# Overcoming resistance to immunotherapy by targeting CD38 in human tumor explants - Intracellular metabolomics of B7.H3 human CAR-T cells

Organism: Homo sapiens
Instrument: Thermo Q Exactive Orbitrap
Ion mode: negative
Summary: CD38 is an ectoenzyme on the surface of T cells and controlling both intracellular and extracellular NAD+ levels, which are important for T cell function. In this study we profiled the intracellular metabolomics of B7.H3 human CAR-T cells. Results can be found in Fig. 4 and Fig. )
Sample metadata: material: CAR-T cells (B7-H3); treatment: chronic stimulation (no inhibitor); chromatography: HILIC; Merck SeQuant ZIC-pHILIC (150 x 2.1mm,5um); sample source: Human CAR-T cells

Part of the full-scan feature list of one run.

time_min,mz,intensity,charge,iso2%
10.08,386.978,1.5e5,-,-
10.08,371.018,1.4e5,-,-
10.10,248.983,6.4e5,-,-
10.10,192.988,4.6e5,-,-
10.10,343.020,3.6e5,-,-
10.10,212.962,2.6e5,-,-
10.10,333.074,2.6e5,-,-
10.10,324.086,2.1e5,-,-
10.10,317.027,2.0e5,-,-
10.10,164.048,2.0e5,-,-
10.10,365.002,1.7e5,-,-
10.12,259.056,9.6e5,1,-
10.12,336.070,6.4e5,-,-
10.12,459.007,2.6e5,-,-
10.12,466.001,1.5e5,-,-
10.12,415.999,1.5e5,-,-
10.14,247.093,8.4e5,1,-
10.14,358.051,5.7e5,-,-
10.14,199.024,5.5e5,-,-
10.14,395.063,4.4e5,-,-
10.14,102.019,3.7e5,-,-
10.14,344.055,2.9e5,-,-
10.14,291.035,2.8e5,-,-
10.14,350.053,2.6e5,-,-
10.14,221.030,2.5e5,-,-
10.14,288.949,2.5e5,-,-
10.14,407.083,2.2e5,-,-
10.14,338.090,2.0e5,-,-
10.14,282.993,1.8e5,-,-
10.14,243.025,1.7e5,-,-
10.14,269.029,1.6e5,-,-
10.14,229.011,1.6e5,-,-
10.14,394.067,1.4e5,-,-
10.14,453.088,1.4e5,-,-
10.16,291.083,6.4e5,1,-
10.16,428.026,5.8e5,-,-
10.16,271.104,5.3e5,-,-
10.16,381.030,3.3e5,-,-
10.16,283.066,2.9e5,-,-
10.16,346.055,2.7e5,-,-
10.16,306.063,2.2e5,-,-
10.16,181.014,2.1e5,-,-
10.16,319.030,2.1e5,-,-
10.16,317.062,2.0e5,-,-
10.16,335.090,1.7e5,-,-
10.16,375.056,1.7e5,-,-
10.16,380.034,1.6e5,-,-
10.16,450.105,1.6e5,-,-
10.18,256.046,9.2e5,1,-
10.18,289.020,3.2e5,-,-
10.18,202.012,2.5e5,-,-
10.18,276.072,2.0e5,-,-
10.20,346.007,1.3e6,1,-
10.20,487.099,1.0e6,1,-
10.20,302.051,7.4e5,-,-
10.20,338.021,4.2e5,-,-
10.20,273.037,2.8e5,-,-
10.20,125.900,1.9e5,-,-
10.20,423.984,1.8e5,-,-
10.20,469.083,1.6e5,-,-
10.22,218.030,1.3e6,-,-
10.22,279.083,7.9e5,-,-
10.22,164.063,4.3e5,-,-
10.22,345.011,3.8e5,-,-
10.22,364.985,3.4e5,-,-
10.22,373.084,3.4e5,-,-
10.22,166.998,2.3e5,-,-
10.22,248.038,2.2e5,-,-
10.22,461.073,1.9e5,-,-
10.22,226.035,1.8e5,-,-
10.22,381.069,1.7e5,-,-
10.22,284.973,1.7e5,-,-
10.22,433.062,1.4e5,-,-
10.24,267.033,5.3e5,-,-
10.24,277.943,3.1e5,-,-
10.24,290.011,1.5e5,-,-
10.24,455.075,1.5e5,-,-
10.24,652.165,1.4e5,-,-
10.24,100.988,1.4e5,-,-
10.26,127.999,7.1e5,-,-
10.26,74.024,5.3e5,-,-
10.26,329.120,4.3e5,-,-
10.26,98.024,3.4e5,-,-
10.26,538.147,3.0e5,-,-
10.26,367.076,2.6e5,-,-
10.26,226.030,2.4e5,-,-
10.26,94.977,1.6e5,-,-
10.26,317.050,1.6e5,-,-
10.26,261.024,1.4e5,-,-
10.28,363.073,8.8e5,-,-
10.28,190.052,4.1e5,-,-
10.28,442.962,3.2e5,-,-
10.28,323.028,2.8e5,-,-
10.28,227.019,2.2e5,-,-
10.28,193.035,2.1e5,-,-
10.28,359.087,2.1e5,-,-
10.28,389.057,1.9e5,-,-
10.30,302.533,9.8e5,2,-
10.30,96.977,8.3e5,-,-
10.30,301.067,6.2e5,1,-
10.30,202.035,5.2e5,-,-
10.30,381.083,4.6e5,-,-
10.30,628.057,4.0e5,-,-
10.30,240.051,3.0e5,-,-
10.30,371.046,2.8e5,-,-
10.30,164.062,2.7e5,-,-
10.30,165.053,2.1e5,-,-
10.30,294.082,1.6e5,-,-
10.30,204.036,1.4e5,-,-
10.32,219.050,1.0e6,1,-
10.32,318.094,4.9e5,-,-
10.32,396.076,3.1e5,-,-
10.32,355.051,2.8e5,-,-
10.32,284.040,2.1e5,-,-
10.32,152.035,1.9e5,-,-
10.32,365.036,1.7e5,-,-
10.32,124.040,1.7e5,-,-
10.32,565.111,1.5e5,-,-
10.34,196.025,8.1e5,-,-
10.34,378.065,7.6e5,1,-
10.34,316.064,7.4e5,-,-
10.34,339.056,5.3e5,1,-
10.34,613.141,4.7e5,1,-
10.34,279.035,2.0e5,-,-
10.34,338.044,1.6e5,-,-
10.34,298.054,1.5e5,-,-
10.35,228.051,8.9e5,-,-
10.35,246.109,3.2e5,-,-
10.35,340.026,2.6e5,-,-
10.35,168.990,1.6e5,-,-
10.35,202.072,1.6e5,-,-
10.35,219.033,1.4e5,-,-
10.35,400.047,1.4e5,-,-
10.35,374.053,1.4e5,-,-
10.37,361.017,3.6e5,-,-
10.37,446.074,2.5e5,-,-
10.39,94.977,1.6e5,-,-
10.41,157.014,2.7e5,-,-
10.41,231.050,2.2e5,-,-
10.41,258.038,2.0e5,-,-
10.43,435.058,1.6e5,-,-
10.45,191.010,5.6e5,-,-
10.45,181.061,2.8e5,-,-
10.45,191.007,2.1e5,-,-
10.45,519.073,1.8e5,-,-
10.47,343.028,9.2e5,1,-
10.47,343.041,4.3e5,-,-
10.47,144.006,3.5e5,-,-
10.47,146.975,2.9e5,-,-
10.47,299.038,2.7e5,-,-
10.47,129.015,2.2e5,-,-
10.47,436.053,1.7e5,-,-
10.47,655.059,1.6e5,-,-
10.49,441.049,9.1e5,1,-
10.49,420.070,8.3e5,1,-
10.49,281.027,6.4e5,-,-
10.49,365.053,5.5e5,-,-
10.49,381.048,5.0e5,-,-
10.49,486.023,4.1e5,-,-
10.49,151.051,3.5e5,-,-
10.49,520.990,2.9e5,-,-
10.49,619.039,2.8e5,-,-
10.49,333.027,2.5e5,-,-
10.49,208.046,2.3e5,-,-
10.49,327.046,2.1e5,-,-
10.49,188.986,1.8e5,-,-
10.49,418.043,1.7e5,-,-
10.51,487.019,1.3e6,1,-
10.51,425.002,1.1e6,1,16
10.51,405.028,1.1e6,-,-
10.51,130.998,6.9e5,-,-
10.51,443.013,6.8e5,1,-
10.51,347.042,6.5e5,-,-
10.51,361.038,6.0e5,-,-
10.51,502.979,4.6e5,-,-
10.51,251.017,3.6e5,-,-
10.51,319.047,3.6e5,-,-
10.51,143.107,3.1e5,-,-
10.51,637.049,2.9e5,-,-
10.51,528.130,2.8e5,-,-
10.51,306.968,2.8e5,-,-
10.51,362.041,2.8e5,-,-
10.51,504.033,2.2e5,-,-
10.51,283.056,2.1e5,-,-
10.51,263.017,2.0e5,-,-
10.51,455.084,1.9e5,-,-
10.51,163.051,1.9e5,-,-
10.51,193.061,1.6e5,-,-
10.51,239.067,1.5e5,-,-
10.51,364.057,1.5e5,-,-
10.51,283.006,1.4e5,-,-
10.53,424.041,1.1e6,-,-
10.53,71.014,9.3e5,-,-
10.53,73.029,9.0e5,-,-
10.53,505.030,7.2e5,1,-
10.53,293.996,6.2e5,-,-
10.53,216.019,3.9e5,-,-
10.53,251.003,3.5e5,-,-
10.53,421.002,2.3e5,-,-
10.53,189.051,1.9e5,-,-
10.53,461.023,1.9e5,-,-
10.53,413.014,1.7e5,-,-
10.53,125.900,1.7e5,-,-
10.53,469.009,1.6e5,-,-
10.53,396.046,1.5e5,-,-
10.53,199.072,1.5e5,-,-
10.55,191.011,5.7e5,-,-
10.55,239.016,5.0e5,-,-
10.55,439.012,2.6e5,-,-
10.55,191.031,2.5e5,-,-
10.55,204.998,2.4e5,-,-
10.55,378.036,2.1e5,-,-
10.55,301.017,2.0e5,-,-
10.55,124.019,2.0e5,-,-
10.55,346.046,1.7e5,-,-
10.55,246.027,1.5e5,-,-
10.57,304.989,3.1e5,-,-
10.57,250.986,2.9e5,-,-
10.57,423.022,2.7e5,-,-
10.57,190.982,1.8e5,-,-
10.57,601.070,1.6e5,-,-
10.57,235.026,1.5e5,-,-
10.59,379.032,9.0e5,1,-
10.59,131.023,3.7e5,-,-
10.59,229.082,2.6e5,-,-
10.59,168.954,2.1e5,-,-
10.59,295.995,2.1e5,-,-
10.59,170.093,1.6e5,-,-
10.59,118.998,1.5e5,-,-
10.59,440.997,1.4e5,-,-
10.61,399.041,3.4e5,-,-
10.61,417.050,2.8e5,-,-
10.61,366.989,2.2e5,-,-
10.61,453.088,1.5e5,-,-
10.62,397.042,5.6e5,-,-
10.62,213.001,4.5e5,-,-
10.62,116.983,3.4e5,-,-
10.62,228.996,2.4e5,-,-
10.62,421.023,1.7e5,-,-
10.62,206.996,1.6e5,-,-
10.64,265.056,5.2e5,-,-
10.64,269.012,2.2e5,-,-
10.66,242.030,7.8e5,-,-
10.66,341.072,4.7e5,-,-
10.66,241.035,2.2e5,-,-
10.66,260.077,1.8e5,-,-
10.66,408.991,1.7e5,-,-
10.68,468.958,5.0e5,1,-
10.68,245.971,4.6e5,-,-
10.68,223.024,4.5e5,-,-
10.68,285.024,3.7e5,-,-
10.68,371.974,3.5e5,-,-
10.68,450.947,3.3e5,-,-
10.70,389.985,4.0e5,-,-
10.70,192.972,2.2e5,-,-
10.70,546.934,1.7e5,-,-
10.72,113.024,4.5e5,-,-
10.72,324.033,2.8e5,-,-
10.72,219.050,2.7e5,-,-
10.72,197.957,2.0e5,-,-
10.72,280.043,1.8e5,-,-
10.72,210.040,1.5e5,-,-
10.74,371.025,8.0e5,1,-
10.74,386.034,4.5e5,-,-
10.74,114.019,3.0e5,-,-
10.74,312.093,2.9e5,-,-
10.74,390.048,2.2e5,-,-
10.74,404.044,2.2e5,-,-
10.74,322.044,1.7e5,-,-
10.74,380.047,1.5e5,-,-
10.74,254.030,1.5e5,-,-
10.74,180.030,1.4e5,-,-
10.74,186.040,1.4e5,-,-
10.76,226.035,1.3e6,1,-
10.76,170.009,1.1e6,-,-
10.76,126.019,9.2e5,-,-
10.76,194.007,8.6e5,-,-
10.76,110.024,6.0e5,-,-
10.76,362.036,5.5e5,-,-
10.76,372.038,4.1e5,1,-
10.76,367.039,4.0e5,-,-
10.76,198.040,3.8e5,-,-
10.76,182.045,3.1e5,-,-
10.76,371.987,3.0e5,-,-
10.76,212.056,2.6e5,-,-
10.76,346.041,1.9e5,-,-
10.76,382.062,1.7e5,-,-
10.76,279.060,1.6e5,-,-
10.78,238.035,3.1e5,-,-
10.78,194.045,2.7e5,-,-
10.78,282.025,2.4e5,-,-
10.78,300.036,2.1e5,-,-
10.78,233.999,2.0e5,-,-
10.78,455.057,1.9e5,-,-
10.78,168.030,1.5e5,-,-
10.80,353.976,2.0e5,-,-
10.80,100.040,1.9e5,-,-
10.80,409.062,1.4e5,-,-
10.82,377.016,1.2e6,1,-
10.82,395.027,9.2e5,1,-
10.82,142.014,7.0e5,-,-
10.82,170.046,4.7e5,-,-
10.82,376.020,3.6e5,-,-
10.82,221.030,3.4e5,-,-
10.82,249.025,2.8e5,-,-
10.82,204.014,1.9e5,-,-
10.82,132.030,1.8e5,-,-
10.82,196.025,1.7e5,-,-
10.82,140.035,1.6e5,-,-
10.82,203.019,1.5e5,-,-
10.82,244.046,1.5e5,-,-
10.84,175.024,6.2e5,-,-
10.84,236.041,5.3e5,-,-
10.84,160.025,4.1e5,-,-
10.84,261.024,3.4e5,-,-
10.84,205.035,3.0e5,-,-
10.84,369.031,3.0e5,-,-
10.84,198.986,1.8e5,-,-
10.86,333.059,1.3e6,1,-
10.86,206.030,8.6e5,-,-
10.86,363.002,4.0e5,-,-
10.86,215.019,1.7e5,-,-
10.86,361.018,1.5e5,-,-
10.88,178.051,7.4e5,-,-
10.88,201.037,6.8e5,-,-
10.88,168.990,3.8e5,-,-
10.88,351.037,3.5e5,-,-
10.88,333.027,3.4e5,-,-
10.88,222.040,3.4e5,-,-
10.88,394.031,2.9e5,-,-
10.88,183.041,2.1e5,-,-
10.88,231.014,2.0e5,-,-
10.88,242.054,1.9e5,-,-
10.88,208.993,1.9e5,-,-
10.88,392.942,1.6e5,-,-
10.88,286.970,1.5e5,-,-
10.88,131.035,1.5e5,-,-
10.90,161.045,1.3e6,1,-
10.90,283.029,1.1e6,-,-
10.90,314.965,1.0e6,1,-
10.90,291.083,9.7e5,1,-
10.90,364.056,9.6e5,-,-
10.90,321.063,8.1e5,-,-
10.90,280.977,8.1e5,-,-
10.90,323.061,5.6e5,1,-
10.90,407.083,4.6e5,-,-
10.90,531.054,4.4e5,-,-
10.90,397.079,4.3e5,-,-
10.90,187.024,4.3e5,-,-
10.90,125.024,4.0e5,-,-
10.90,235.991,3.9e5,-,-
10.90,359.119,3.6e5,-,-
10.90,545.967,3.5e5,1,-
10.90,319.011,3.3e5,-,-
10.90,282.033,2.8e5,-,-
10.90,205.052,2.7e5,-,-
10.90,299.014,2.7e5,-,-
10.90,436.932,2.6e5,-,-
10.90,241.030,2.5e5,-,-
10.90,261.061,2.4e5,-,-
10.90,549.952,2.2e5,-,-
10.90,479.067,2.2e5,-,-
10.90,318.046,2.2e5,-,-
10.90,279.981,2.1e5,-,-
10.90,285.018,1.9e5,-,-
10.90,291.035,1.6e5,-,-
10.90,443.032,1.6e5,-,-
10.90,159.030,1.6e5,-,-
10.90,625.949,1.6e5,-,-
10.90,378.072,1.5e5,-,-
10.90,255.062,1.5e5,-,-
10.90,293.068,1.5e5,-,-
10.90,224.023,1.4e5,-,-
10.92,279.072,1.2e6,1,-
10.92,379.068,5.1e5,-,-
10.92,523.068,4.1e5,1,-
10.92,427.036,4.1e5,-,-
10.92,264.473,3.1e5,-,-
10.92,233.030,3.1e5,-,-
10.92,357.958,2.9e5,-,-
10.92,449.030,2.9e5,-,-
10.92,221.012,2.7e5,-,-
10.92,431.046,2.7e5,-,-
10.92,505.012,2.5e5,-,-
10.92,409.098,2.4e5,-,-
10.92,313.968,2.3e5,-,-
10.92,312.007,2.3e5,-,-
10.92,543.943,2.2e5,-,-
10.92,708.023,2.0e5,-,-
10.92,356.062,1.8e5,-,-
10.92,139.051,1.8e5,-,-
10.92,169.014,1.8e5,-,-
10.92,241.046,1.7e5,-,-
10.92,565.955,1.6e5,-,-
10.92,215.032,1.5e5,-,-
10.92,353.506,1.4e5,-,-
10.92,391.088,1.4e5,-,-
10.94,170.993,1.2e6,-,-
10.94,358.955,1.1e6,1,-
10.94,313.003,8.6e5,-,-
